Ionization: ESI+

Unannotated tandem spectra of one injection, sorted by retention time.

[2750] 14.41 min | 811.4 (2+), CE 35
308.3 (2)
439.2 (2)
456.3 (2)
665.8 (6)
666.5 (10)
680.1 (42)
681.0 (13)
722.3 (6)
723.0 (11)
727.8 (3)
728.5 (3)
736.6 (100)
737.5 (23)
788.2 (15)
789.0 (8)
793.5 (12)
794.4 (3)
801.8 (5)
994.3 (4)
995.5 (2)
1065.5 (5)
1066.4 (4)
1164.6 (12)
1165.6 (11)
1166.6 (3)
1221.6 (6)
1222.6 (5)
1223.7 (2)

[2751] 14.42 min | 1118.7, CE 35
362.1 (46)
847.9 (100)
908.5 (38)

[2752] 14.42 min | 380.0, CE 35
312.0 (100)

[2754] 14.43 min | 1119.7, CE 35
1075.5 (100)

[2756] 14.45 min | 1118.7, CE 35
643.5 (36)
810.4 (100)
919.9 (52)

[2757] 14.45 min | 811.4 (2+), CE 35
308.3 (2)
538.4 (2)
666.1 (11)
667.1 (2)
679.8 (22)
680.5 (35)
681.4 (2)
722.7 (12)
723.5 (2)
727.8 (4)
728.6 (2)
736.7 (100)
737.5 (18)
788.2 (19)
789.1 (4)
793.1 (7)
793.9 (5)
801.7 (4)
994.4 (3)
995.6 (2)
1065.5 (6)
1066.5 (6)
1067.7 (2)
1164.6 (16)
1165.6 (11)
1166.6 (4)
1221.7 (6)
1222.6 (5)

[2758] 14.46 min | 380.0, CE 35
311.9 (100)

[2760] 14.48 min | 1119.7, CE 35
504.1 (23)
623.3 (14)
814.1 (12)
1061.8 (9)
1097.0 (100)

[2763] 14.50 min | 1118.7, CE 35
487.0 (50)
648.1 (48)
652.2 (45)
785.4 (100)
963.8 (66)

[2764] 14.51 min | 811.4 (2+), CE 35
308.2 (2)
439.2 (2)
538.4 (2)
666.1 (11)
667.0 (2)
680.1 (44)
681.0 (8)
722.4 (7)
723.2 (6)
727.8 (3)
736.6 (100)
737.5 (16)
780.5 (2)
788.2 (18)
789.0 (3)
793.1 (5)
794.0 (4)
801.7 (6)
994.4 (3)
995.6 (2)
1065.5 (7)
1066.5 (3)
1067.5 (2)
1164.5 (14)
1165.6 (9)
1166.7 (3)
1221.6 (6)
1222.6 (5)

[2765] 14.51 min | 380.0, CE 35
311.9 (100)

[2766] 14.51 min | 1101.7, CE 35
339.3 (8)
357.0 (1)
372.4 (2)
391.2 (4)
456.0 (2)
485.3 (17)
486.2 (7)
504.2 (2)
514.3 (5)
536.3 (2)
598.5 (3)
607.3 (9)
619.3 (2)
632.2 (3)
647.3 (27)
665.3 (100)
745.5 (4)
778.4 (1)
834.3 (4)
857.5 (2)
859.5 (2)
891.4 (8)
892.4 (6)
970.4 (7)
988.4 (3)
1043.4 (19)
1073.2 (2)
1083.6 (27)

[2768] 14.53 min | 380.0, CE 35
312.0 (100)

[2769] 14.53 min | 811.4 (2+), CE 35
456.3 (2)
538.3 (3)
665.8 (5)
666.5 (13)
680.2 (49)
681.0 (10)
722.7 (11)
723.5 (3)
727.7 (2)
728.5 (3)
736.7 (100)
737.5 (25)
788.2 (16)
789.0 (4)
793.3 (6)
794.0 (5)
801.7 (4)
802.5 (2)
994.3 (4)
995.4 (3)
1065.4 (5)
1066.5 (7)
1164.5 (11)
1165.5 (16)
1166.6 (5)
1221.6 (6)
1222.5 (6)
1223.5 (2)

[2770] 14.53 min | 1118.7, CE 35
324.3 (68)
653.9 (34)
830.7 (100)
1100.5 (40)

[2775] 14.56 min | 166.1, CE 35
120.1 (100)
149.1 (5)

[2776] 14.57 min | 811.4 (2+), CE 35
308.3 (3)
439.2 (2)
456.2 (2)
665.8 (7)
666.6 (10)
680.2 (50)
681.1 (11)
722.7 (14)
723.4 (4)
727.9 (4)
736.7 (100)
737.5 (22)
780.4 (2)
788.2 (17)
789.0 (4)
793.6 (9)
794.5 (2)
801.7 (3)
994.4 (4)
995.3 (3)
1065.4 (6)
1066.4 (5)
1164.5 (12)
1165.6 (14)
1166.6 (5)
1221.6 (7)
1222.6 (6)
1223.5 (2)

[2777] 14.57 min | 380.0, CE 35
311.9 (100)

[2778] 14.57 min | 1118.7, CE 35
765.5 (100)
941.3 (68)
986.7 (50)

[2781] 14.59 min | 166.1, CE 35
120.1 (100)
149.0 (4)

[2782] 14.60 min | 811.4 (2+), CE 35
308.2 (3)
456.2 (2)
666.1 (13)
666.9 (4)
679.8 (16)
680.5 (40)
681.6 (2)
722.6 (11)
723.4 (5)
727.8 (5)
728.6 (2)
736.7 (100)
737.5 (25)
788.3 (18)
789.0 (6)
793.3 (5)
794.0 (6)
801.7 (3)
994.5 (3)
995.5 (3)
1065.5 (5)
1066.4 (8)
1164.7 (17)
1165.6 (12)
1166.6 (4)
1221.6 (7)
1222.5 (6)
1223.5 (3)

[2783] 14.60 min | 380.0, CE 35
312.0 (100)

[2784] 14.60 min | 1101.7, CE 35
339.3 (5)
357.5 (1)
372.2 (2)
391.2 (3)
485.4 (17)
486.4 (8)
504.4 (5)
514.3 (3)
535.4 (1)
536.3 (2)
598.4 (3)
607.3 (12)
619.4 (2)
637.4 (3)
647.2 (24)
665.2 (100)
745.4 (4)
746.3 (1)
833.9 (4)
834.6 (2)
859.3 (2)
891.3 (10)
892.5 (6)
970.6 (6)
988.5 (6)
1043.4 (20)
1073.5 (2)
1083.6 (29)

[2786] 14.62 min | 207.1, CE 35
89.1 (23)
101.0 (2)
107.2 (2)
109.1 (1)
119.2 (2)
123.0 (1)
133.2 (50)
145.1 (31)
146.2 (8)
147.3 (2)
149.0 (1)
151.1 (100)
161.1 (3)
163.1 (2)
165.2 (2)
166.2 (2)
175.1 (1)
179.1 (2)
189.1 (14)
190.1 (21)

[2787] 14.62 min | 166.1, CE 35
120.1 (100)
149.1 (4)

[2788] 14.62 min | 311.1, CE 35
120.1 (5)
146.1 (3)
166.1 (100)
283.0 (1)

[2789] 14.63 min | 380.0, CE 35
312.0 (100)

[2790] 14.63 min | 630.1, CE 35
180.4 (14)
196.1 (62)
311.2 (80)
328.9 (13)
354.2 (15)
385.0 (82)
387.7 (95)
415.5 (68)
417.4 (54)
418.3 (25)
431.3 (30)
434.1 (57)
436.4 (21)
445.0 (31)
462.4 (26)
465.1 (69)
466.8 (17)
468.1 (100)
480.5 (45)
484.5 (31)
511.4 (59)
519.4 (27)
526.6 (22)
548.5 (55)
549.6 (20)
585.5 (35)
611.3 (65)
612.3 (75)

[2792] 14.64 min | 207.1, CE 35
89.2 (27)
101.2 (2)
107.2 (3)
117.1 (2)
119.1 (3)
133.2 (57)
145.1 (39)
146.2 (3)
149.2 (1)
151.1 (100)
161.1 (3)
163.2 (1)
165.3 (2)
166.0 (1)
175.0 (3)
179.1 (3)
189.0 (11)
190.1 (16)
192.0 (2)

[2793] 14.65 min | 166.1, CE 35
120.1 (100)
149.0 (4)

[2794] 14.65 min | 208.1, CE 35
89.1 (17)
90.2 (4)
100.2 (3)
131.0 (3)
133.1 (27)
134.2 (16)
138.2 (40)
144.2 (3)
145.0 (4)
146.2 (29)
147.0 (9)
148.7 (14)
151.0 (28)
152.2 (73)
162.1 (13)
164.2 (9)
166.2 (31)
167.0 (100)
170.3 (4)
176.1 (7)
180.0 (17)
185.1 (49)
187.3 (6)
188.1 (15)
190.1 (87)
191.2 (15)
195.0 (5)
195.8 (9)

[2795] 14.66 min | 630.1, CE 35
195.3 (41)
223.1 (71)
228.0 (23)
246.4 (25)
260.1 (32)
329.4 (21)
331.1 (30)
385.1 (100)
410.9 (15)
416.3 (22)
428.1 (54)
430.1 (19)
437.7 (51)
440.0 (25)
448.2 (15)
450.5 (32)
464.9 (76)
468.0 (99)
479.1 (37)
482.6 (21)
508.7 (20)
510.2 (14)
512.3 (43)
549.7 (32)
584.2 (19)
611.4 (26)
612.6 (31)
613.7 (19)

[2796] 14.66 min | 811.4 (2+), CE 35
308.2 (4)
456.2 (4)
666.1 (20)
666.9 (4)
680.1 (85)
681.1 (12)
722.6 (20)
723.6 (4)
727.8 (9)
728.6 (4)
736.3 (94)
737.0 (100)
738.1 (3)
787.8 (15)
788.4 (15)
789.1 (5)
793.2 (14)
794.2 (6)
802.0 (7)
994.5 (5)
995.5 (3)
1065.5 (13)
1066.6 (8)
1164.5 (27)
1165.6 (19)
1166.7 (4)
1221.6 (10)
1222.7 (7)

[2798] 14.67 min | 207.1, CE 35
89.2 (19)
101.1 (1)
107.1 (2)
109.3 (1)
119.2 (2)
123.3 (2)
133.2 (55)
135.1 (1)
145.1 (30)
146.1 (4)
151.2 (100)
161.1 (3)
165.1 (2)
166.0 (2)
175.1 (3)
179.3 (2)
188.3 (1)
189.1 (13)
190.1 (7)
190.9 (1)

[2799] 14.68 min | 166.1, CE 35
120.1 (100)
149.1 (4)

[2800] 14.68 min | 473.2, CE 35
146.2 (9)
179.2 (1)
199.2 (1)
247.2 (1)
269.1 (1)
308.2 (100)
310.2 (2)
343.4 (2)
344.1 (8)
355.2 (2)
360.2 (2)
398.2 (8)
455.3 (7)
456.0 (1)

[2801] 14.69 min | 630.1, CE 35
223.0 (38)
320.8 (12)
328.8 (10)
371.2 (10)
384.9 (100)
414.3 (8)
421.3 (18)
422.3 (13)
428.3 (10)
433.3 (10)
448.9 (16)
464.9 (61)
468.1 (30)
478.9 (20)
480.1 (8)
496.2 (12)
498.5 (8)
515.7 (17)
523.4 (18)
531.3 (29)
549.5 (20)
557.0 (9)
582.6 (14)
595.3 (8)
610.8 (17)
612.3 (45)
613.3 (28)
621.9 (30)

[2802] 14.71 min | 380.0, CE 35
311.9 (100)

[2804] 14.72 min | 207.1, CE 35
89.1 (27)
101.1 (2)
119.0 (1)
123.2 (1)
133.1 (50)
145.1 (29)
147.1 (2)
151.1 (100)
161.1 (2)
163.1 (1)
165.2 (2)
166.1 (3)
175.1 (2)
179.2 (2)
189.1 (10)
190.1 (4)

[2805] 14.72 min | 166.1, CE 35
120.1 (100)
149.1 (5)

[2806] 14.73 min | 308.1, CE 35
100.2 (6)
110.1 (4)
128.1 (9)
130.2 (1)
146.1 (100)
244.1 (2)
266.0 (1)
280.0 (3)

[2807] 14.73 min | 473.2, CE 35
146.2 (9)
179.0 (2)
245.1 (3)
256.1 (3)
269.2 (3)
292.1 (4)
308.0 (100)
309.9 (8)
326.1 (1)
327.2 (3)
342.0 (3)
343.1 (6)
344.1 (29)
360.3 (2)
372.8 (1)
398.1 (24)
412.5 (3)
417.2 (1)
428.4 (1)
437.4 (1)
454.1 (1)
455.2 (13)

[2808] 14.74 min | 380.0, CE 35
312.0 (100)

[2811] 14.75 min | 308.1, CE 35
100.1 (6)
110.1 (5)
128.2 (9)
130.2 (1)
146.1 (100)
244.1 (2)
280.0 (3)

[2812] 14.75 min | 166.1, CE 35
120.1 (100)
149.1 (4)

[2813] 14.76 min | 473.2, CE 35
146.2 (6)
162.1 (3)
179.0 (6)
181.2 (2)
199.2 (5)
241.1 (2)
245.3 (7)
256.1 (6)
269.1 (4)
272.1 (5)
274.2 (5)
292.1 (3)
308.1 (88)
310.2 (12)
327.0 (5)
332.3 (2)
342.0 (7)
344.0 (100)
375.9 (4)
395.8 (2)
398.1 (62)
407.1 (2)
409.3 (2)
410.2 (3)
427.1 (8)
455.1 (26)
463.3 (3)
464.1 (3)

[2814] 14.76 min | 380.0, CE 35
312.0 (100)

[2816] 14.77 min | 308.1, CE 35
100.2 (6)
110.1 (5)
128.1 (8)
130.2 (1)
146.1 (100)
244.1 (2)
266.1 (1)
280.1 (3)

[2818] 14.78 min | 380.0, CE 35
311.9 (100)

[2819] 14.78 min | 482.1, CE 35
150.1 (10)
164.2 (11)
173.3 (7)
195.1 (12)
239.5 (7)
263.2 (15)
279.4 (13)
283.2 (24)
307.1 (7)
310.2 (11)
312.0 (11)
314.1 (26)
320.0 (100)
332.1 (18)
338.8 (7)
367.2 (11)
379.3 (16)
385.0 (59)
406.4 (15)
412.0 (7)
428.3 (27)
435.3 (8)
444.8 (48)
447.1 (38)
454.0 (10)
464.2 (81)
465.1 (96)
466.6 (55)

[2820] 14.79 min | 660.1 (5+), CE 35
391.2 (46)
490.3 (44)
608.1 (13)
619.4 (20)
625.9 (51)
630.4 (12)
644.5 (16)
645.7 (20)
649.1 (63)
688.8 (18)
693.2 (25)
697.9 (100)
702.2 (20)
718.1 (19)
722.6 (28)
727.0 (63)
752.3 (88)
753.6 (15)
776.6 (28)
777.4 (21)
782.8 (24)
810.8 (25)
816.5 (13)
834.3 (21)
840.3 (61)
874.0 (36)
929.9 (40)
936.1 (66)
